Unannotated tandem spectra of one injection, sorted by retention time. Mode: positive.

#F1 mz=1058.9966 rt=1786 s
353.3726;22
551.6414;18
633.5325;15
788.9130;17
878.9515;26
1017.0296;32
1022.8404;41
1023.8226;16
1030.8645;14
1041.0291;333
1042.0046;295
1042.9044;17
1050.1787;21
1058.9983;999

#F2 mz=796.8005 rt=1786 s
290.2401;272
304.2005;183
514.5872;83
523.5677;47
528.5749;181
540.6121;87
542.5688;999
554.6582;58
556.5840;165
665.8369;234
751.7000;71
768.8139;56
778.7708;161
779.7670;50

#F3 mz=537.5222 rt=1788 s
123.0724;113
127.1547;80
137.1348;103
141.0569;90
155.1503;122
211.2489;95
249.2397;106
267.2517;290
271.3172;82
281.3266;133
311.2441;999
469.4099;145
519.3827;500
520.3458;281

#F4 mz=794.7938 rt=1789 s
104.0582;775
140.9360;673
256.8814;872
266.1782;829
281.1862;723
377.7456;687
419.4793;829
463.6873;710
497.8060;999
556.7055;802
733.8257;788

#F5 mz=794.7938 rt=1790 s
264.0540;11
412.7021;19
509.6655;16
724.8458;12
764.8849;16
766.9799;20
768.8577;21
769.5908;15
776.7693;250
777.7957;78
779.8181;20
781.9265;10
786.6302;34
794.7829;999

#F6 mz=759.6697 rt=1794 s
665.6681;323
683.6582;421
701.6556;999

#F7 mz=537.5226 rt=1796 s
123.1159;163
141.1324;213
151.1316;140
179.1398;123
211.1915;215
249.2438;330
267.2125;524
271.2663;175
281.2541;155
283.1517;122
311.3543;999
469.3576;198
519.4081;747
520.3146;248

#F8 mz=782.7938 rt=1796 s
290.2669;256
500.5438;253
514.6187;167
528.5797;566
540.6797;96
542.6654;410
556.6337;141
651.7445;92
665.8440;330
726.7628;409
751.8705;103
754.6274;115
764.7430;999
765.7749;346

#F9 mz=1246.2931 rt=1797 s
615.5819;75
633.6258;71
651.7844;86
668.8648;91
669.7001;999
670.6039;52
1210.2361;46
1227.6603;143
1228.2747;836
1228.9857;64

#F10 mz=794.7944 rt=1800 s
164.0938;676
187.0742;999
256.9922;522
279.9715;596
283.0179;519
295.0003;564
297.9426;520
346.0644;514
360.3430;551
398.1513;590
437.8668;550
505.7009;607
626.6858;562
776.6935;809

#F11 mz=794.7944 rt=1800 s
521.7707;60
523.7134;84
526.5671;65
535.6965;192
538.6880;70
540.7241;128
549.7318;57
734.5267;52
736.5508;67
764.9519;61
768.0406;68
776.2115;309
776.9353;999
777.8058;251

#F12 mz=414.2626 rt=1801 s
109.0393;33
216.0035;133
255.2270;32
354.4269;32
395.3140;316
396.3121;795
397.2981;444
414.2682;999

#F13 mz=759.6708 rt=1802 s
665.6593;298
683.6410;405
701.6490;999

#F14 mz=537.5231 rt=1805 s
125.1485;170
151.1857;213
155.2034;295
239.2893;139
249.2344;159
253.2628;157
267.2831;629
271.0532;131
281.2502;391
469.3128;416
477.8069;137
519.4039;999
520.2902;410
521.2043;179

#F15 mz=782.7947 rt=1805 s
304.3485;190
500.5961;236
528.6840;188
542.6782;211
651.8017;150
664.8340;172
665.8507;443
714.2880;149
724.6996;149
726.8063;510
755.0336;337
755.8787;194
764.6843;999
765.6192;835

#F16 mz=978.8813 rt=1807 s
282.2569;75
679.6276;999
693.6422;80
961.0304;59
961.9695;120

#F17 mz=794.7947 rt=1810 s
507.4824;95
521.5261;147
523.6365;52
535.5989;114
734.5548;56
735.4764;113
736.8192;65
749.1506;80
758.9022;96
765.2056;63
766.4797;68
767.7575;97
776.6876;999
777.7192;433

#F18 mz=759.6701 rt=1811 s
665.6683;279
683.6497;434
701.6227;999
702.3520;40

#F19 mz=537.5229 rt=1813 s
141.1418;240
155.1952;211
211.0921;377
249.2056;325
267.2195;614
281.3069;200
297.3213;196
311.2448;782
469.4120;444
519.2846;999
520.1603;783
524.1422;233
527.7300;214
529.1681;227

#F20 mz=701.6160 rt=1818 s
665.0406;64
665.7188;748
682.9911;150
683.6920;999

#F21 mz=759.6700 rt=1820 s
665.6359;295
683.6494;454
701.6268;999
702.3673;40

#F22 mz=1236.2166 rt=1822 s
553.6321;120
555.5599;57
609.5845;82
627.6381;219
629.6389;65
645.6393;102
663.6671;999
665.8004;226
1200.2168;69
1218.1838;755

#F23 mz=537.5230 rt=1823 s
127.1367;141
137.0196;184
141.0387;210
154.9807;234
211.1832;258
249.2754;266
267.1566;465
281.1570;266
311.3169;358
469.3539;380
501.4160;126
519.3582;999
520.1870;550
528.1012;171

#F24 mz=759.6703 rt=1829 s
665.6302;289
683.6740;433
701.6443;999

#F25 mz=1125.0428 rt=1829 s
868.8195;62
1085.1902;48
1088.9692;42
1090.0577;127
1093.2080;47
1107.0437;999
1107.8833;298
1115.9529;48

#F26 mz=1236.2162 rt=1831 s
553.5863;115
555.6688;51
571.6644;40
609.6562;77
627.6055;292
629.7459;70
645.5995;85
663.6774;999
665.6910;211
957.7648;53
1200.1780;110
1218.1429;989
1219.0140;69
1236.2076;604

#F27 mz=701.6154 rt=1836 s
665.6635;796
682.9833;116
683.7027;999

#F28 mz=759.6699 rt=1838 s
665.6043;312
683.6058;413
701.6240;999

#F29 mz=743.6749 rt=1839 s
667.6293;660
674.3210;83
685.5988;999
724.9184;85
725.6996;160
726.6021;48

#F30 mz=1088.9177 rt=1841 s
528.4919;155
546.4858;689
1034.9226;64
1052.9261;222
1070.9595;999

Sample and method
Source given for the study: soil microbial community
Acquired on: LTQ Orbitrap Velos Pro
Method: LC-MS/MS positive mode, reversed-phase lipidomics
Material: arid grassland soil
Treatment: rewetting with water to 19% gravimetric water
Time: 30 min after wet-up
Data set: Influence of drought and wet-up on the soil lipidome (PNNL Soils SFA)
